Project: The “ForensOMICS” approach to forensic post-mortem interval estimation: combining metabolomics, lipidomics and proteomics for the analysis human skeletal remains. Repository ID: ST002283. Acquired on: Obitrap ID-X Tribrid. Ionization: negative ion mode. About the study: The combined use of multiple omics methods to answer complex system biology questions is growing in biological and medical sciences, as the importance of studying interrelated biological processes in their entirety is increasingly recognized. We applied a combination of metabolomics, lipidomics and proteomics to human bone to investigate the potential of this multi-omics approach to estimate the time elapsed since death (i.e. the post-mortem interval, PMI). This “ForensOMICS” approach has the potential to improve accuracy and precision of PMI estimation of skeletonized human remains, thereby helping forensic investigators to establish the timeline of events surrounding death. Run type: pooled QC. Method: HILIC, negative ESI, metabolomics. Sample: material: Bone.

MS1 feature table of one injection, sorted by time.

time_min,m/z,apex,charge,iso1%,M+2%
5.95,1081.668,1.3e5,1,67,71
5.95,1091.698,8.0e4,1,53,27
5.96,668.472,5.5e4,-,-,-
5.97,745.548,8.2e4,1,52,-
5.98,655.513,1.3e5,1,46,-
5.99,826.557,1.1e5,1,47,14
6.00,677.497,1.1e5,1,43,-
6.00,795.573,6.8e4,1,64,71
6.00,650.367,5.2e4,-,-,-
6.00,881.630,5.0e4,-,-,-
6.01,639.481,5.1e4,1,40,-
6.01,747.562,5.0e4,-,-,-
6.02,667.469,6.6e4,-,-,-
6.03,694.487,1.1e5,1,48,-
6.03,821.611,6.3e4,-,-,-
6.03,773.376,4.9e4,-,-,-
6.04,997.711,1.6e5,-,-,-
6.04,675.387,1.1e5,-,-,-
6.04,982.722,1.0e5,-,-,-
6.04,674.474,5.8e4,1,41,-
6.04,1020.699,5.8e4,-,-,-
6.04,1013.702,5.0e4,1,84,-
6.06,681.528,2.4e5,1,45,12
6.06,446.904,1.5e5,-,-,-
6.06,759.563,7.4e4,1,44,42
6.06,969.678,5.1e4,-,-,-
6.06,582.471,4.6e4,1,39,-
6.07,611.465,6.6e4,1,59,-
6.09,808.578,6.4e4,1,69,-
6.09,559.344,2.0e5,1,40,-
6.09,751.570,1.1e5,1,57,-
6.09,905.564,8.6e4,1,56,24
6.09,859.577,8.6e4,1,55,-
6.09,830.601,5.9e4,-,-,-
6.09,899.532,4.9e4,1,44,-
6.10,765.580,2.2e5,1,46,17
6.10,747.515,1.5e5,1,43,-
6.10,1023.729,1.5e5,1,74,-
6.10,831.546,1.2e5,1,37,-
6.10,833.611,1.0e5,-,-,-
6.10,773.531,9.6e4,1,49,-
6.10,921.663,5.6e4,1,83,-
6.10,1129.667,5.2e4,1,59,46
6.10,712.481,4.9e4,1,65,-
6.11,598.503,2.2e5,1,41,11
6.11,1068.664,1.9e5,1,62,29
6.11,841.616,1.1e5,1,56,23
6.11,588.474,1.0e5,-,-,-
6.11,615.493,9.5e4,1,38,-
6.11,755.543,8.1e4,1,56,42
6.12,809.611,6.3e4,1,69,-
6.12,534.459,6.2e4,-,-,-
6.13,922.608,7.8e4,-,-,-
6.13,978.690,6.0e4,-,-,-
6.13,1122.703,5.5e4,-,-,-
6.15,467.445,2.6e5,1,40,7
6.15,589.478,5.1e4,-,-,-
6.16,671.507,1.9e5,-,-,-
6.16,991.242,6.7e4,-,-,-
6.16,688.498,5.9e4,-,-,-
6.16,990.242,5.6e4,-,-,-
6.17,1095.684,1.3e5,1,65,63
6.17,1121.700,6.7e4,-,-,-
6.17,1105.713,5.6e4,1,76,43
6.17,793.607,5.0e4,-,-,-
6.18,777.586,2.5e5,1,53,-
6.18,1065.207,1.5e5,1,93,91
6.18,634.466,6.4e4,1,59,-
6.19,1019.217,1.5e5,1,84,-
6.19,992.241,5.9e4,1,63,38
6.22,714.514,7.9e4,1,45,-
6.22,693.530,5.7e4,-,-,-
6.23,803.601,2.5e5,1,48,-
6.23,575.429,9.7e4,1,38,-
6.23,530.433,6.9e4,1,39,29
6.23,557.452,6.2e4,1,39,-
6.24,540.461,1.4e5,1,34,13
6.24,762.570,9.9e4,-,-,-
6.24,807.628,7.7e4,-,-,-
6.24,772.374,7.5e4,-,-,-
6.24,687.495,6.4e4,-,-,-
6.24,839.621,5.6e4,-,-,-
6.24,994.682,4.8e4,-,-,-
6.24,649.371,4.6e4,-,-,-
6.25,483.326,7.7e4,-,-,-
6.26,514.891,1.1e5,-,-,-
6.27,995.697,1.3e5,-,-,-
6.27,789.585,7.7e4,1,63,-
6.28,481.329,1.8e5,1,37,-
6.28,665.497,1.3e5,1,45,17
6.28,947.678,7.5e4,-,-,-
6.28,676.390,4.7e4,-,-,-
6.29,753.585,4.7e4,1,52,-
6.30,514.409,5.6e4,-,-,-
6.30,560.444,4.6e4,-,-,-
6.31,570.471,8.6e4,1,43,-
6.31,662.474,5.7e4,1,48,-
6.31,971.682,4.6e4,-,-,-
6.31,907.647,5.0e4,1,65,-
6.32,655.513,2.4e5,1,45,-
6.32,706.596,1.5e5,1,62,15
6.32,844.614,1.4e5,1,68,26
6.32,605.476,1.1e5,-,-,-
6.32,759.595,9.6e4,1,45,-
6.32,696.568,7.0e4,1,66,41
6.32,645.484,6.4e4,-,-,-
6.32,815.551,6.1e4,-,-,-
6.32,576.861,5.3e4,-,-,-
6.33,769.559,2.2e5,1,51,40
6.33,752.529,1.6e5,-,-,-
6.33,1021.714,1.4e5,1,71,-
6.33,893.563,6.9e4,1,51,-
6.33,762.526,6.8e4,1,39,38
6.33,735.563,6.3e4,1,35,-
6.33,692.515,6.2e4,-,-,-
6.33,723.587,5.4e4,1,56,-
6.33,508.874,5.3e4,-,-,-
6.33,948.682,4.7e4,-,-,-
6.34,672.504,9.0e4,1,48,-
6.34,1143.684,4.9e4,1,71,60
6.35,440.887,5.6e4,-,-,-
6.36,780.595,2.4e5,1,20,-
6.36,691.512,1.2e5,-,-,-
6.36,648.368,9.8e4,-,-,-
6.36,847.578,5.6e4,-,-,-
6.37,493.461,1.8e5,1,40,-
6.37,753.543,1.1e5,-,-,-
6.37,743.521,9.4e4,1,58,43
6.37,996.699,9.3e4,-,-,-
6.37,1102.247,7.6e4,1,84,-
6.37,534.459,6.9e4,-,-,-
6.37,362.939,5.6e4,-,-,-
6.37,1101.247,5.5e4,-,-,-
6.38,923.591,1.5e5,1,57,19
6.38,459.346,7.9e4,1,31,-
6.38,855.615,5.6e4,1,67,-
6.38,973.694,5.1e4,1,64,-
6.38,896.583,4.8e4,-,-,-
6.39,781.582,6.5e4,-,-,-
6.39,607.455,6.3e4,1,43,-
6.39,837.550,5.3e4,-,-,-
6.40,974.599,1.2e5,1,65,-
6.40,696.503,4.9e4,-,-,-
6.41,1104.245,4.7e4,-,-,-
6.42,533.455,2.1e5,-,-,-
6.42,596.487,1.2e5,1,41,-
6.42,693.528,9.7e4,1,46,-
6.42,849.606,8.4e4,1,68,-
6.42,1177.244,7.9e4,1,103,-
6.42,566.477,5.6e4,-,-,-
6.43,617.353,1.4e5,-,-,-
6.43,807.628,6.2e4,-,-,-
6.44,750.526,1.4e5,1,49,-
6.44,829.615,1.3e5,1,58,65
6.44,1019.511,1.0e5,-,-,-
6.44,691.535,8.7e4,-,-,-
6.44,511.174,7.8e4,1,43,-
6.44,600.373,6.7e4,-,-,-
6.45,787.572,5.4e4,-,-,-
6.45,704.581,5.0e4,-,-,-
6.45,971.695,4.7e4,-,-,-
6.46,1051.734,7.7e4,1,64,-
6.46,618.351,6.2e4,-,-,-
6.46,1081.481,5.5e4,-,-,-
6.46,687.497,5.5e4,-,-,-
6.46,747.324,5.3e4,-,-,-
6.47,929.529,8.7e4,1,55,-
6.47,1119.728,6.7e4,1,67,-
6.47,586.503,6.6e4,1,47,-
6.47,754.550,6.1e4,-,-,-
6.47,832.624,5.9e4,-,-,-
6.48,861.542,1.9e5,1,57,24
6.48,606.473,1.7e5,1,40,-
6.48,753.376,1.2e5,-,-,-
6.48,741.818,1.2e5,-,-,-
6.48,754.389,5.8e4,-,-,-
6.48,742.807,5.7e4,-,-,-
6.48,439.352,5.4e4,-,-,-
6.48,747.804,4.8e4,-,-,-
6.49,805.521,1.8e5,1,51,-
6.49,833.612,1.3e5,1,63,-
6.49,688.390,1.3e5,-,-,-
6.49,719.544,1.2e5,-,-,-
6.49,660.398,1.2e5,-,-,-
6.49,691.512,1.1e5,-,-,-
6.49,832.538,9.2e4,1,53,-
6.50,823.627,1.9e5,-,-,-
6.50,764.553,1.8e5,-,-,-
6.50,1014.497,6.7e4,1,47,-
6.51,951.524,2.6e5,1,55,16
6.51,945.507,2.4e5,1,53,-
6.51,867.514,8.8e4,1,53,-
6.51,589.445,8.5e4,1,40,-
6.51,575.466,5.4e4,1,60,-
6.52,1175.770,1.9e5,1,90,36
6.52,653.497,1.2e5,1,45,-
6.52,807.521,9.1e4,-,-,-
6.53,1013.494,1.2e5,-,-,-
6.53,873.508,1.0e5,1,52,41
6.53,863.645,6.6e4,-,-,-
